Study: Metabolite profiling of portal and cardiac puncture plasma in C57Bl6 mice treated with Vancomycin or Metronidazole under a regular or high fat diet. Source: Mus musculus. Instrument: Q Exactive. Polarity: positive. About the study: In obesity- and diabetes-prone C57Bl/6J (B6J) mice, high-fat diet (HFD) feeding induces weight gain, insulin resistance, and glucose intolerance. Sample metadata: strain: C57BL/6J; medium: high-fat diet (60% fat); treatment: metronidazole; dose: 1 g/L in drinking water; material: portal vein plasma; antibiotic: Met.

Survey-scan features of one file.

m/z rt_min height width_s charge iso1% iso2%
613.335 6.97 3.0e5 3 1 24 -
159.975 6.97 1.9e5 2 - - -
608.381 6.98 5.4e5 3 1 35 -
362.017 6.98 2.3e5 2 - - -
396.184 6.98 2.0e5 2 - - -
120.080 6.98 1.9e5 2 - - -
234.156 6.98 1.4e6 5 1 15 -
697.355 6.98 7.2e5 4 1 38 -
194.127 6.98 5.9e5 5 - - -
693.403 6.98 3.4e5 4 - - -
130.108 6.99 3.0e5 13 - - -
173.149 6.99 2.8e5 3 - - -
346.704 6.99 2.8e5 2 - - -
639.919 6.99 1.8e5 2 - - -
159.977 6.99 1.7e5 2 - - -
355.217 6.99 4.8e5 4 2 44 -
209.104 6.99 3.2e5 5 - - -
692.400 7.01 1.1e6 4 - - -
146.164 7.01 2.2e5 5 - - -
203.222 7.01 4.2e5 11 - - -
193.123 7.01 2.9e5 1 - - -
102.127 7.02 1.2e6 6 - - -
185.164 7.02 8.6e5 3 1 12 -
344.277 7.02 2.0e5 3 - - -
87.055 7.02 1.9e5 4 - - -
132.101 7.02 7.3e5 1 - - -
158.963 7.02 2.3e5 6 - - -
226.950 7.03 5.8e5 6 - - -
143.154 7.03 3.6e5 23 - - -
141.000 7.03 2.8e5 25 - - -
173.200 7.03 2.3e5 22 - - -
130.158 7.03 1.7e5 14 - - -
195.122 7.03 5.5e5 35 1 10 -
116.081 7.03 5.4e5 1 - - -
217.103 7.03 3.8e5 11 1 9 -
90.976 7.04 4.7e5 12 - - -
123.091 7.04 2.7e5 16 - - -
145.169 7.04 2.3e5 22 - - -
102.127 7.04 1.2e6 3 - - -
130.086 7.04 7.1e5 1 - - -
173.077 7.04 5.0e5 4 - - -
100.111 7.04 2.1e5 23 - - -
90.091 7.05 3.9e5 2 1 4 -
116.081 7.05 9.6e5 1 1 4 -
146.979 7.05 2.5e5 6 - - -
214.140 7.05 1.6e5 3 - - -
160.107 7.06 8.6e5 2 1 6 -
90.976 7.06 4.7e5 5 - - -
192.158 7.06 1.0e6 4 1 10 2
780.544 7.07 1.9e5 3 1 47 -
87.099 7.09 7.5e5 3 1 3 -
237.085 7.09 4.9e5 3 1 10 -
329.140 7.09 4.5e5 3 1 14 -
312.038 7.09 3.3e5 5 1 12 -
133.098 7.09 3.2e5 3 - - -
173.127 7.09 2.1e5 3 - - -
244.051 7.09 2.0e5 5 - - -
397.127 7.10 1.8e5 3 - - -
482.216 7.10 2.2e5 3 - - -
118.097 7.11 2.8e5 4 - - -
116.143 7.11 2.1e5 4 - - -
797.646 7.12 1.9e5 5 1 52 -
150.057 7.13 2.5e6 1 - - -
102.127 7.13 1.0e6 4 - - -
133.105 7.14 1.3e6 2 - - -
75.099 7.14 9.4e5 4 1 2 -
783.630 7.14 8.9e5 5 1 49 -
133.031 7.14 6.8e5 1 - - -
189.086 7.15 3.1e5 4 1 9 -
214.084 7.15 1.9e5 11 - - -
204.044 7.15 1.7e5 3 - - -
405.116 7.15 1.6e5 5 2 48 -
652.406 7.15 3.9e5 4 - - -
87.292 7.15 2.4e5 3 - - -
799.661 7.16 1.1e6 6 - - -
87.291 7.16 1.6e5 4 - - -
133.031 7.16 2.4e6 2 - - -
736.426 7.16 7.6e5 4 1 41 11
170.024 7.16 2.2e5 4 - - -
130.086 7.17 1.5e6 2 1 6 -
377.230 7.17 1.1e6 4 2 37 -
133.031 7.18 2.5e6 1 1 6 5
104.052 7.18 8.0e5 4 1 6 4
194.021 7.18 7.8e5 4 1 9 -
75.099 7.18 4.7e5 12 - - -
771.630 7.18 3.5e5 5 1 49 -
368.717 7.18 3.1e5 4 - - -
302.194 7.18 2.7e5 4 - - -
344.226 7.18 2.1e5 4 1 17 -
148.042 7.18 1.7e6 5 1 5 6
757.615 7.18 1.7e6 4 1 49 -
166.052 7.18 6.9e5 5 1 8 5
779.596 7.18 2.4e5 4 1 54 -
773.646 7.20 1.3e6 6 1 48 -
273.088 7.20 4.0e5 3 1 15 4
316.246 7.20 2.0e5 3 1 25 -
790.671 7.20 1.9e5 6 - - -
795.627 7.20 1.6e5 6 1 52 -
781.612 7.21 3.3e5 6 1 53 -
87.516 7.21 2.4e5 4 - - -
775.653 7.21 2.0e5 5 - - -
745.615 7.21 4.2e5 5 1 48 14
192.158 7.21 3.1e5 4 1 10 -
728.572 7.21 2.4e5 5 - - -
147.076 7.22 8.6e5 4 1 6 -
176.065 7.22 2.7e6 3 1 6 -
789.668 7.22 9.4e5 6 - - -
329.140 7.23 2.9e5 3 1 16 -
312.038 7.23 2.5e5 4 1 13 -
727.568 7.23 5.2e5 5 - - -
729.584 7.24 2.1e6 4 1 46 -
133.105 7.24 2.4e6 3 1 3 -
753.581 7.24 5.4e5 4 1 44 -
751.565 7.24 3.2e5 4 1 46 -
123.091 7.25 6.6e5 2 1 9 -
114.091 7.25 6.1e5 5 - - -
90.976 7.25 4.6e5 5 - - -
78.172 7.25 2.2e5 2 - - -
314.230 7.26 2.1e5 5 - - -
717.584 7.26 4.5e5 4 1 46 13
171.148 7.27 2.3e6 4 - - -
78.171 7.27 5.6e5 2 - - -
78.284 7.27 1.6e5 1 - - -
123.091 7.27 8.5e5 1 - - -
78.284 7.28 3.8e5 3 - - -
78.283 7.28 2.5e5 1 - - -
78.173 7.29 9.3e5 4 - - -
78.172 7.29 6.7e5 4 - - -
236.163 7.29 1.9e5 4 - - -
165.113 7.29 1.7e5 21 - - -
78.173 7.30 9.7e5 2 - - -
184.072 7.30 7.6e5 13 1 6 -
443.295 7.30 2.9e5 3 1 21 -
343.283 7.30 2.2e5 3 2 40 -
114.091 7.31 1.2e6 5 - - -
78.284 7.31 4.1e5 2 - - -
726.052 7.31 2.3e5 4 - - -
741.523 7.31 2.1e5 3 1 37 -
696.432 7.31 1.8e5 3 1 36 -
719.564 7.31 3.0e5 4 1 44 -
77.949 7.31 1.8e5 4 - - -
240.179 7.32 1.8e5 20 - - -
159.148 7.32 3.4e5 3 1 10 -
357.233 7.32 2.3e5 4 - - -
780.451 7.32 2.7e5 4 1 41 13
689.553 7.33 1.9e6 3 1 43 10
90.976 7.33 2.3e6 1 - - -
399.243 7.33 1.3e6 3 2 39 -
793.537 7.33 5.7e5 6 - - -
390.730 7.33 2.2e5 4 2 46 -
85.076 7.34 1.9e5 3 - - -
675.537 7.34 4.8e5 3 1 42 15
102.127 7.35 1.2e6 2 - - -
794.540 7.35 2.6e5 7 1 21 -
401.721 7.35 2.8e5 3 2 41 -
726.554 7.36 1.6e6 7 - - -
711.535 7.36 1.2e6 2 1 39 9
723.535 7.36 1.1e6 5 1 47 -
90.973 7.36 3.6e5 1 - - -
785.406 7.36 2.3e5 3 - - -
791.521 7.36 1.7e5 5 1 71 -
242.924 7.36 1.6e5 5 - - -
779.521 7.36 2.1e5 3 1 30 -
132.002 7.37 9.8e5 2 - - -
697.519 7.37 8.9e5 3 1 42 14
765.506 7.37 2.0e5 2 - - -
102.127 7.37 1.5e6 4 - - -
232.114 7.37 3.6e5 3 - - -
261.129 7.37 2.7e5 5 - - -
703.359 7.38 6.0e5 5 - - -
158.954 7.38 1.9e5 6 - - -
736.851 7.39 2.7e6 5 - - -
132.002 7.39 1.8e6 6 - - -
158.969 7.39 2.8e5 3 - - -
432.915 7.39 1.1e6 6 1 6 -
364.928 7.39 9.5e5 6 - - -
105.042 7.39 6.5e5 6 - - -
135.002 7.39 5.2e5 7 - - -
70.540 7.39 4.1e5 6 - - -
600.878 7.39 4.0e5 6 - - -
78.094 7.39 3.2e5 6 - - -
70.539 7.39 2.2e5 6 - - -
78.092 7.39 1.9e5 6 - - -
771.345 7.40 6.9e5 5 - - -
199.989 7.40 3.9e5 6 - - -
277.096 7.40 2.3e5 6 - - -
304.057 7.40 2.3e5 3 - - -
202.179 7.41 6.5e5 4 - - -
363.927 7.41 2.5e6 6 - - -
567.888 7.41 1.5e6 6 1 39 -
236.070 7.41 1.4e6 7 1 14 -
669.366 7.41 4.2e5 4 2 52 -
296.941 7.41 4.0e5 6 - - -
74.096 7.42 2.6e6 1 - - -
771.847 7.42 1.1e6 5 1 33 -
92.980 7.42 5.2e5 7 - - -
85.648 7.42 2.4e5 6 - - -
85.646 7.42 1.6e5 6 - - -
668.865 7.42 1.6e6 6 - - -
90.972 7.42 7.3e5 1 - - -
737.352 7.42 7.3e5 4 2 47 -
704.861 7.42 4.6e5 6 - - -
639.914 7.42 1.6e5 4 - - -
636.876 7.42 4.8e5 5 - - -
101.003 7.42 3.3e5 5 - - -
270.976 7.42 2.8e5 4 - - -
185.114 7.43 4.0e5 8 - - -
90.972 7.43 3.7e5 5 - - -
90.981 7.43 2.4e5 5 - - -
295.940 7.43 1.2e6 6 - - -
160.967 7.43 6.6e5 6 - - -
608.461 7.43 1.7e5 5 - - -
203.222 7.44 3.1e5 3 - - -
157.083 7.44 2.3e5 6 - - -
630.442 7.44 3.3e5 6 1 53 -
294.920 7.44 1.8e5 6 - - -
158.973 7.44 1.7e5 4 - - -
168.037 7.44 1.5e5 1 - - -
635.372 7.45 2.7e5 6 - - -
780.544 7.45 1.7e5 3 - - -
430.942 7.46 1.9e5 2 - - -
118.086 7.46 1.6e6 1 - - -
158.958 7.46 5.4e5 2 - - -
343.067 7.46 2.5e5 2 - - -
164.067 7.46 2.5e5 4 - - -
299.104 7.47 6.6e5 2 1 15 -
321.085 7.47 2.6e5 2 - - -
217.103 7.48 5.7e5 12 - - -
151.096 7.48 1.6e5 1 - - -
104.106 7.48 1.5e6 2 - - -
101.059 7.48 8.5e5 2 - - -
100.075 7.48 6.1e5 2 1 6 -
628.426 7.48 1.7e5 2 1 36 -
145.108 7.49 1.1e6 3 1 11 -
102.127 7.50 1.6e6 3 - - -
103.086 7.50 4.7e5 3 - - -
173.078 7.50 7.7e5 7 1 7 -
245.074 7.50 6.1e5 15 - - -
242.924 7.50 2.4e5 7 - - -
200.974 7.50 1.5e5 8 - - -
141.065 7.51 7.8e5 1 - - -
379.246 7.51 3.0e5 3 2 38 -
433.997 7.52 6.4e5 3 1 9 -
366.010 7.52 6.3e5 3 1 9 -
501.984 7.52 4.5e5 3 1 14 -
142.086 7.52 3.4e5 6 - - -
178.992 7.52 2.7e5 9 - - -
423.734 7.52 2.6e5 4 - - -
569.971 7.52 1.9e5 3 1 19 -
230.036 7.52 1.6e6 3 1 7 -
421.256 7.52 1.2e6 4 2 45 -
385.143 7.52 2.1e5 4 1 31 17
505.070 7.52 2.1e5 3 1 16 -
369.096 7.53 1.4e6 3 1 12 -
580.430 7.53 8.7e5 3 1 40 -
261.143 7.53 4.1e5 4 1 15 -
222.147 7.53 3.8e5 3 1 14 -
437.083 7.53 3.1e5 3 1 14 -
573.057 7.53 2.1e5 3 1 11 -
283.124 7.53 1.7e5 3 1 8 -
301.109 7.54 1.1e6 2 1 11 -
130.086 7.54 6.4e5 2 - - -
602.412 7.54 4.6e5 3 1 33 -
440.169 7.54 3.0e5 2 1 23 -
758.562 7.54 2.8e5 6 1 49 -
178.023 7.54 2.0e5 3 - - -
306.073 7.54 9.1e5 4 1 9 -
377.146 7.54 6.1e5 3 1 19 -
123.055 7.54 5.1e5 3 1 10 -
786.593 7.54 2.3e5 5 1 51 -
203.076 7.54 1.9e5 3 - - -
220.018 7.54 1.9e5 8 - - -
163.047 7.54 1.6e5 3 - - -
787.661 7.54 1.6e5 5 - - -
573.370 7.54 1.6e5 3 - - -
309.159 7.54 5.1e5 3 1 12 -
174.123 7.54 3.0e5 4 - - -
448.219 7.54 2.4e5 2 - - -
293.111 7.54 1.6e5 4 1 14 -
119.089 7.55 2.2e6 2 1 9 -
125.130 7.55 4.7e5 4 - - -
550.384 7.55 3.5e5 3 1 34 -
127.139 7.55 1.0e6 3 1 12 -
572.367 7.55 4.4e5 3 - - -
238.086 7.56 4.7e5 3 - - -
130.086 7.56 8.2e5 3 1 7 -
127.086 7.56 2.3e5 3 - - -
578.414 7.57 2.8e5 4 1 35 -
148.096 7.58 7.8e5 6 1 8 -
658.304 7.58 5.8e5 3 1 33 -
81.017 7.58 3.1e5 7 - - -
118.122 7.58 1.5e6 4 1 9 -
470.157 7.58 3.2e5 2 1 16 -
180.068 7.58 2.4e5 4 - - -
402.169 7.58 8.8e5 3 1 16 -
105.110 7.58 6.2e5 2 1 6 -
195.002 7.58 3.9e5 4 - - -
216.984 7.58 2.4e5 5 - - -
614.335 7.59 2.5e5 4 1 31 -
300.902 7.59 1.7e5 4 - - -
132.101 7.59 1.5e6 5 - - -
164.929 7.60 2.1e6 2 - - -
102.127 7.60 1.5e6 4 - - -
72.080 7.60 1.1e6 2 - - -
548.370 7.60 5.9e5 4 1 33 -
232.916 7.60 4.8e5 5 - - -
195.122 7.60 4.5e5 10 1 12 -
98.984 7.60 1.6e5 5 - - -
260.184 7.61 1.4e6 3 1 14 -
173.020 7.61 7.6e5 4 - - -
574.380 7.61 6.9e5 4 1 28 -
183.974 7.61 2.4e5 3 - - -
284.887 7.61 1.9e5 4 - - -
145.169 7.61 1.9e5 13 - - -
114.091 7.61 1.6e5 15 - - -
130.122 7.61 3.4e5 4 - - -
124.937 7.61 3.1e5 4 - - -
88.112 7.61 2.5e5 3 - - -
262.905 7.62 4.8e5 4 - - -
239.147 7.62 1.8e5 11 - - -
377.230 7.62 1.7e5 3 2 53 -
132.101 7.62 1.7e6 4 1 7 -
115.122 7.63 1.7e5 12 - - -
634.304 7.63 3.1e5 4 - - -
104.070 7.63 4.7e5 1 - - -
184.072 7.63 4.0e5 5 1 6 -
144.065 7.63 2.5e5 4 - - -
100.111 7.63 2.0e5 15 - - -
162.075 7.64 2.6e6 2 1 7 -
151.096 7.64 2.9e5 11 - - -
400.107 7.64 2.8e5 5 - - -
144.981 7.64 2.7e5 13 - - -
80.024 7.64 1.6e5 13 - - -
206.039 7.64 1.6e5 2 - - -
572.366 7.64 3.4e5 3 1 40 -
396.162 7.64 3.2e5 2 1 19 -
139.122 7.64 2.6e5 11 - - -
560.365 7.64 1.8e5 2 1 42 -
612.320 7.64 1.6e5 2 1 39 -
550.384 7.65 1.1e6 3 - - -
443.270 7.65 5.3e5 3 2 38 -
104.070 7.65 5.3e5 1 - - -
401.259 7.65 3.4e5 2 1 10 -
248.890 7.65 2.3e5 2 - - -
180.903 7.65 9.4e5 2 - - -
242.924 7.65 5.6e5 2 - - -
590.355 7.65 2.6e5 2 1 47 -
650.278 7.65 2.5e5 2 1 33 -
128.106 7.65 2.5e5 3 - - -
584.289 7.65 1.8e5 3 1 37 -
146.980 7.65 1.7e5 13 - - -
158.921 7.66 1.3e6 2 - - -
628.294 7.66 2.0e5 2 1 36 -
551.388 7.66 3.8e5 3 - - -
264.864 7.66 2.9e5 2 - - -
196.877 7.67 1.5e6 2 - - -
258.898 7.67 1.5e6 2 1 4 13
538.384 7.67 1.4e6 3 1 32 6
588.339 7.67 4.4e5 3 1 36 -
510.353 7.67 2.4e5 3 1 31 -
198.875 7.67 1.9e5 2 - - -
480.342 7.67 1.8e5 4 - - -
348.824 7.67 1.6e5 2 - - -
106.950 7.67 6.5e5 8 - - -
576.339 7.67 5.3e5 3 1 32 11
280.837 7.67 5.2e5 2 - - -
176.893 7.67 4.5e5 4 - - -
233.077 7.67 4.5e5 3 - - -
644.269 7.67 4.3e5 2 1 26 -
426.819 7.67 3.8e5 3 - - -
342.858 7.67 3.7e5 2 - - -
364.798 7.67 3.7e5 2 - - -
189.051 7.67 3.3e5 4 - - -
448.759 7.67 1.9e5 3 - - -
237.986 7.67 1.7e5 2 - - -
410.845 7.67 1.6e5 2 - - -
190.911 7.67 2.7e6 6 1 3 16
277.103 7.67 2.2e5 4 - - -
428.817 7.67 1.6e5 2 - - -
464.199 7.68 3.8e5 3 2 43 -
214.849 7.68 7.3e5 4 - - -
453.734 7.68 3.8e5 3 2 48 -
510.781 7.68 3.2e5 4 - - -
382.770 7.68 2.0e5 3 - - -
296.811 7.69 7.0e5 4 - - -
380.772 7.69 5.1e5 3 - - -
528.753 7.69 4.9e5 4 - - -
444.791 7.69 4.8e5 4 - - -
298.809 7.69 2.2e5 3 - - -
276.869 7.69 1.6e6 5 1 4 9
358.832 7.69 1.4e6 4 1 6 30
123.927 7.69 8.1e5 2 - - -
694.673 7.69 3.5e5 3 - - -
464.733 7.69 2.7e5 3 - - -
632.653 7.69 1.6e5 1 - - -
442.793 7.70 1.5e6 4 - - -
294.841 7.70 1.0e6 3 - - -
610.713 7.70 5.1e5 3 - - -
462.764 7.70 3.7e5 3 - - -
626.688 7.70 9.6e5 3 1 10 56
